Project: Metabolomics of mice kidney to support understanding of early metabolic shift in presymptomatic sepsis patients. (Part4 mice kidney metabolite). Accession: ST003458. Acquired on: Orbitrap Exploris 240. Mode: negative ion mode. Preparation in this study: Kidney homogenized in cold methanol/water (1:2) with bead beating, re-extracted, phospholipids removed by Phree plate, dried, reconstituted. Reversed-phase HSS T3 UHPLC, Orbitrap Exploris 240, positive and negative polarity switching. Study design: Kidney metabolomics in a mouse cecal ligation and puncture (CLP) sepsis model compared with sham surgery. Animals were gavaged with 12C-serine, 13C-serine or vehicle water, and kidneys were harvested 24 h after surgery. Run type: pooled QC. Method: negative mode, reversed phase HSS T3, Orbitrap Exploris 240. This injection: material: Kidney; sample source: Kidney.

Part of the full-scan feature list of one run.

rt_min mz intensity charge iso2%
2.34 413.064 9.2e4 - -
2.34 341.993 8.6e4 - -
2.34 406.959 8.4e4 - -
2.34 285.942 8.1e4 - -
2.34 394.017 8.0e4 - -
2.34 717.883 7.7e4 - -
2.34 290.971 7.5e4 - -
2.34 499.976 7.3e4 - -
2.34 170.833 7.1e4 - -
2.34 404.980 6.4e4 - -
2.35 160.842 3.4e5 - -
2.35 132.868 3.3e5 - -
2.35 162.839 3.2e5 - -
2.35 134.865 2.7e5 - -
2.35 155.874 2.3e5 - -
2.35 157.872 1.5e5 - -
2.35 126.881 1.0e5 - -
2.35 136.863 1.0e5 - -
2.35 164.836 9.5e4 - -
2.35 183.848 7.1e4 - -
2.35 128.878 7.0e4 - -
2.40 171.947 2.2e5 - -
2.40 119.908 1.1e5 - -
2.40 285.874 1.1e5 - -
2.40 305.932 9.3e4 1 -
2.40 115.921 9.1e4 - -
2.40 295.903 8.7e4 - -
2.40 115.004 8.3e4 - -
2.40 134.895 7.5e4 - -
2.40 99.926 7.3e4 - -
2.40 275.845 7.2e4 - -
2.40 287.871 6.9e4 - -
2.40 275.919 6.7e4 - -
2.41 129.936 3.5e5 - -
2.41 116.929 3.3e5 - -
2.41 144.923 2.5e5 - -
2.41 101.941 1.6e5 - -
2.41 201.958 1.5e5 - -
2.41 173.926 1.5e5 - -
2.41 101.934 1.1e5 - -
2.41 85.947 1.0e5 - -
2.41 157.968 1.0e5 - -
2.46 128.878 7.3e4 - -
2.47 221.842 1.6e5 - -
2.48 229.874 2.2e5 - -
2.48 231.871 7.5e4 - -
2.50 132.868 4.0e5 - -
2.50 134.865 3.5e5 - -
2.50 155.874 2.6e5 - -
2.50 219.845 2.4e5 - -
2.50 258.182 2.3e5 1 -
2.50 160.842 2.1e5 1 101
2.50 157.872 1.7e5 - -
2.50 136.863 1.3e5 - -
2.50 126.881 1.0e5 - -
2.50 134.988 9.7e4 - -
2.50 256.956 7.4e4 - -
2.50 164.836 6.9e4 - -
2.50 181.995 6.9e4 - -
2.50 208.918 6.6e4 - -
2.50 102.934 6.4e4 - -
2.51 195.811 1.8e5 - -
2.52 197.808 2.3e5 - -
2.52 199.805 1.1e5 - -
2.53 161.850 3.4e5 - -
2.53 163.847 3.3e5 1 32
2.53 209.834 2.7e5 - -
2.53 187.874 2.1e5 - -
2.53 189.871 1.4e5 - -
2.53 228.846 1.2e5 - -
2.53 283.856 8.5e4 - -
2.53 230.843 8.0e4 - -
2.54 219.863 2.1e5 - -
2.54 123.878 1.1e5 - -
2.54 143.884 9.3e4 - -
2.54 265.890 9.0e4 - -
2.56 116.929 2.7e5 - -
2.56 173.926 1.6e5 - -
2.56 144.923 1.5e5 - -
2.56 238.875 1.3e5 - -
2.56 213.873 1.1e5 - -
2.56 85.947 1.1e5 - -
2.56 119.908 1.1e5 - -
2.56 293.885 9.6e4 - -
2.56 171.947 8.7e4 - -
2.56 210.879 7.4e4 - -
2.58 248.904 8.3e4 - -
2.58 303.913 7.3e4 - -
2.59 102.934 6.4e4 - -
2.63 309.989 4.4e5 1 -
2.63 298.906 3.6e5 1 64
2.63 228.968 3.2e5 1 -
2.63 381.943 3.2e5 - -
2.63 218.939 3.1e5 1 32
2.63 217.931 2.6e5 - -
2.63 383.940 2.0e5 1 13
2.63 262.015 1.8e5 - -
2.63 208.910 1.6e5 - -
2.63 227.960 1.6e5 - -
2.63 210.958 1.6e5 - -
2.63 253.908 1.4e5 - -
2.63 275.906 1.3e5 - -
2.63 348.888 1.3e5 - -
2.63 312.911 1.3e5 - -
2.63 250.905 1.2e5 - -
2.63 311.883 1.2e5 - -
2.63 234.934 1.1e5 - -
2.63 439.032 1.1e5 - -
2.63 210.907 1.1e5 - -
2.63 136.863 1.0e5 - -
2.63 385.891 9.9e4 1 -
2.63 350.885 8.6e4 - -
2.63 313.880 8.2e4 - -
2.63 255.905 8.1e4 - -
2.63 373.890 7.0e4 - -
2.63 286.882 6.8e4 - -
2.64 292.871 3.1e5 1 13
2.64 290.010 1.4e5 - -
2.64 244.963 1.1e5 - -
2.64 256.963 9.7e4 - -
2.64 302.136 9.6e4 - -
2.64 244.004 9.5e4 - -
2.64 219.928 7.9e4 - -
2.64 330.916 7.1e4 - -
2.64 225.934 6.8e4 - -
2.64 260.934 6.4e4 - -
2.65 243.062 1.3e5 - -
2.65 257.819 1.1e5 - -
2.67 255.822 1.2e5 - -
2.69 116.929 2.6e5 - -
2.73 265.890 9.8e4 - -
2.74 293.885 1.1e5 - -
2.74 275.918 9.1e4 - -
2.74 91.912 8.6e4 - -
2.74 303.913 8.5e4 - -
2.78 267.146 2.5e5 1 -
2.78 102.934 7.4e4 - -
2.79 156.030 7.1e4 - -
2.85 291.920 2.8e5 1 -
2.85 116.929 2.8e5 - -
2.85 310.932 2.4e5 1 37
2.85 285.931 1.7e5 1 -
2.85 325.900 1.7e5 1 28
2.85 365.942 1.6e5 1 28
2.85 323.903 1.5e5 - -
2.85 295.959 8.4e4 - -
2.85 320.961 7.1e4 - -
2.85 253.965 6.4e4 - -
2.87 375.971 7.8e4 - -
3.02 116.929 2.4e5 - -
3.06 68.996 4.7e5 - -
3.06 236.930 1.1e5 - -
3.08 116.929 2.4e5 - -
3.09 332.031 1.4e5 1 -
3.09 322.003 1.4e5 1 34
3.09 311.974 1.2e5 - -
3.09 303.913 1.0e5 - -
3.09 313.971 8.2e4 - -
3.11 102.934 8.9e4 - -
3.18 317.937 1.1e5 - -
3.18 319.934 6.5e4 - -
3.19 248.950 2.7e5 1 32
3.19 160.061 1.6e5 - -
3.19 258.978 1.1e5 - -
3.23 102.934 7.6e4 - -
3.28 116.929 2.8e5 - -
3.28 238.875 1.5e5 - -
3.28 133.907 1.2e5 - -
3.29 102.934 8.2e4 - -
3.30 123.902 1.7e5 - -
3.34 102.934 8.3e4 - -
3.35 68.996 4.2e5 - -
3.38 249.091 1.3e5 - -
3.38 173.987 1.2e5 - -
3.38 283.856 7.9e4 - -
3.40 213.873 1.2e5 - -
3.44 265.890 1.1e5 - -
3.44 143.884 9.2e4 - -
3.45 293.885 1.2e5 - -
3.45 123.878 1.1e5 - -
3.45 145.881 6.3e4 - -
3.47 129.936 4.3e5 - -
3.47 116.929 3.1e5 - -
3.47 144.923 2.2e5 - -
3.47 173.926 1.8e5 - -
3.47 119.908 1.5e5 - -
3.47 85.947 1.3e5 - -
3.47 101.934 9.2e4 - -
3.47 352.853 8.6e4 - -
3.47 115.921 7.2e4 - -
3.47 134.895 6.7e4 - -
3.48 169.907 7.0e4 - -
3.49 244.130 1.6e5 1 -
3.51 133.907 1.1e5 - -
3.52 102.934 7.7e4 - -
3.54 199.899 1.8e5 - -
3.54 179.936 1.5e5 - -
3.54 275.919 9.7e4 - -
3.54 252.916 7.7e4 - -
3.54 220.909 6.8e4 - -
3.56 173.093 4.0e5 1 -
3.56 189.871 1.5e5 - -
3.56 203.104 8.3e4 - -
3.56 242.887 6.5e4 - -
3.58 223.902 1.3e5 - -
3.61 102.934 7.0e4 - -
3.62 148.879 1.0e5 - -
3.64 116.929 2.8e5 - -
3.66 153.913 1.7e5 - -
3.66 210.879 7.1e4 - -
3.67 307.856 1.4e5 - -
3.67 248.904 9.5e4 - -
3.67 102.934 7.9e4 - -
3.68 155.874 1.5e5 - -
3.68 511.792 1.3e5 - -
3.68 656.715 1.1e5 - -
3.69 336.859 1.3e5 - -
3.69 134.047 1.2e5 - -
3.69 494.790 6.4e4 1 91
3.71 465.787 1.1e5 - -
3.73 226.900 7.3e4 - -
3.74 116.929 2.6e5 - -
3.77 123.902 1.6e5 - -
3.78 244.130 4.3e5 1 -
3.78 165.005 1.8e5 - -
3.79 237.934 7.6e4 - -
3.79 247.963 7.3e4 - -
3.81 163.941 2.2e5 - -
3.82 123.902 1.5e5 - -
3.82 188.941 7.1e4 1 -
3.83 342.997 2.7e5 - -
3.83 433.948 1.9e5 1 -
3.83 254.952 1.8e5 - -
3.83 389.003 1.2e5 1 -
3.83 256.948 1.2e5 - -
3.83 266.978 1.0e5 - -
3.83 332.968 1.0e5 - -
3.83 321.015 8.9e4 1 -
3.83 213.918 8.0e4 - -
3.83 292.926 7.4e4 - -
3.83 287.987 7.4e4 - -
3.83 290.929 6.8e4 - -
3.84 406.104 3.1e5 1 -
3.84 264.981 3.0e5 - -
3.84 276.018 2.7e5 1 9
3.84 231.020 2.5e5 - -
3.84 474.092 2.2e5 1 -
3.84 428.086 1.9e5 1 -
3.84 316.109 1.7e5 - -
3.84 265.989 1.4e5 - -
3.84 350.070 1.3e5 - -
3.84 220.991 1.1e5 - -
3.84 596.882 1.1e5 1 11
3.84 284.025 9.6e4 - -
3.84 136.863 8.1e4 - -
3.84 491.194 7.6e4 - -
3.84 273.014 7.3e4 - -
3.84 358.104 6.7e4 - -
3.85 128.878 8.1e4 - -
3.85 346.056 7.1e4 - -
3.87 313.922 9.7e4 - -
3.88 303.893 1.5e5 - -
3.88 293.864 1.3e5 - -
3.88 295.861 8.4e4 - -
3.90 207.837 5.1e5 - -
3.90 100.934 3.9e5 - -
3.90 129.936 2.4e5 - -
3.90 163.847 2.0e5 - -
3.90 187.874 1.6e5 - -
3.90 209.834 1.6e5 - -
3.90 293.885 1.1e5 - -
3.90 213.873 9.6e4 - -
3.90 123.878 9.4e4 - -
3.90 275.919 9.4e4 - -
3.90 303.913 8.8e4 - -
3.90 85.947 8.8e4 - -
3.90 119.908 8.5e4 - -
3.90 228.846 8.0e4 - -
3.90 283.856 6.8e4 - -
3.92 116.929 2.6e5 - -
3.92 219.863 1.7e5 - -
3.92 252.916 7.6e4 - -
3.92 143.884 7.3e4 - -
3.92 242.887 6.4e4 - -
3.94 123.902 1.6e5 - -
3.94 230.115 7.3e4 - -
3.95 265.890 9.6e4 - -
3.95 352.854 6.5e4 - -
3.97 656.715 9.8e4 - -
3.99 123.902 1.5e5 - -
4.00 353.060 2.4e5 1 -
4.00 399.065 1.5e5 - -
4.00 606.944 1.3e5 1 -
4.00 343.031 7.9e4 - -
4.00 300.992 7.1e4 - -
4.01 277.041 1.4e5 - -
4.01 265.015 1.4e5 - -
4.01 283.077 1.1e5 - -
4.01 267.012 8.2e4 - -
4.01 302.989 6.5e4 - -
4.03 286.081 4.8e5 1 8
4.03 494.217 3.8e5 1 -
4.03 241.083 3.6e5 - -
4.03 521.382 3.2e5 1 -
4.03 336.235 2.6e5 1 -
4.03 370.195 1.9e5 1 30
4.03 294.088 1.7e5 - -
4.03 231.054 1.4e5 - -
4.03 448.212 1.4e5 1 -
4.03 475.376 9.3e4 - -
4.03 266.023 8.1e4 - -
4.03 349.868 8.0e4 - -
4.03 424.235 6.5e4 - -
4.04 275.044 3.7e5 - -
4.04 425.224 2.8e5 - -
4.04 276.052 2.8e5 1 30
4.04 187.109 2.6e5 1 -
4.04 444.011 2.4e5 1 -
4.04 331.078 2.3e5 1 -
4.04 520.375 1.3e5 - -
4.04 378.229 1.3e5 1 -
4.04 128.878 9.2e4 - -
4.04 301.104 8.8e4 1 -
4.04 335.229 8.7e4 - -
4.04 240.076 6.9e4 - -
4.04 416.201 6.5e4 - -
4.04 427.183 6.5e4 - -
4.05 284.066 2.5e5 - -
4.05 126.881 1.2e5 - -
4.05 493.211 9.9e4 - -
4.05 378.212 8.9e4 - -
4.05 298.050 6.7e4 - -
4.05 274.037 6.6e4 - -
4.08 239.903 1.1e5 - -
4.08 343.994 9.1e4 1 -
4.08 136.863 8.6e4 - -
4.10 132.868 3.0e5 - -
4.10 134.865 2.4e5 - -
4.10 180.900 1.3e5 - -
4.10 219.845 1.2e5 - -
4.11 163.847 1.4e5 - -
4.11 187.874 1.3e5 - -
4.12 207.837 3.8e5 - -
4.12 205.840 3.7e5 - -
4.12 199.899 1.8e5 - -
4.12 161.850 1.5e5 - -
4.12 219.863 1.5e5 - -
4.12 129.867 1.2e5 - -
4.12 209.834 1.2e5 - -
4.12 238.875 1.1e5 - -
4.12 189.871 8.5e4 - -
4.12 265.890 7.8e4 - -
4.12 213.873 7.7e4 - -
4.12 221.842 7.5e4 - -
4.12 252.916 7.5e4 - -
4.12 123.878 7.2e4 - -
4.12 656.715 6.6e4 1 -
4.13 100.934 2.6e5 - -
4.13 116.929 2.6e5 - -
4.13 123.902 1.8e5 - -
4.13 101.941 1.7e5 - -
4.13 153.913 1.3e5 - -
4.13 223.902 1.2e5 - -
4.13 275.919 1.2e5 - -
4.13 293.885 1.1e5 - -
4.13 248.904 1.0e5 - -
4.13 303.913 1.0e5 - -
4.13 144.923 9.8e4 1 -
4.13 91.912 8.8e4 - -
4.13 220.909 7.3e4 - -
4.14 143.935 1.5e5 - -
4.14 158.908 8.4e4 - -
4.14 213.918 6.7e4 - -
4.16 264.981 3.3e5 - -
4.16 342.997 2.4e5 - -
4.16 254.952 1.2e5 - -
4.16 389.003 1.2e5 - -
4.16 596.882 1.2e5 - -
4.16 256.949 7.8e4 - -
4.17 166.051 3.3e5 1 -
4.17 321.015 2.2e5 - -
4.17 370.161 1.4e5 1 -
4.17 273.015 1.2e5 - -
4.17 222.988 9.4e4 - -
4.17 416.167 7.4e4 1 -
4.17 429.090 6.6e4 - -
4.18 103.920 1.1e5 - -
4.18 89.941 9.9e4 - -
4.18 377.089 9.4e4 1 -
4.18 608.121 9.3e4 - -
4.18 213.010 7.1e4 - -
4.18 392.945 6.5e4 - -
4.19 350.070 4.2e5 1 31
4.19 576.283 3.7e5 1 -
4.19 284.025 3.5e5 1 6
4.19 852.300 2.3e5 1 14
4.19 377.151 2.3e5 1 -
4.19 363.107 1.3e5 1 37
4.19 519.038 1.3e5 1 9
4.19 257.957 1.2e5 - -
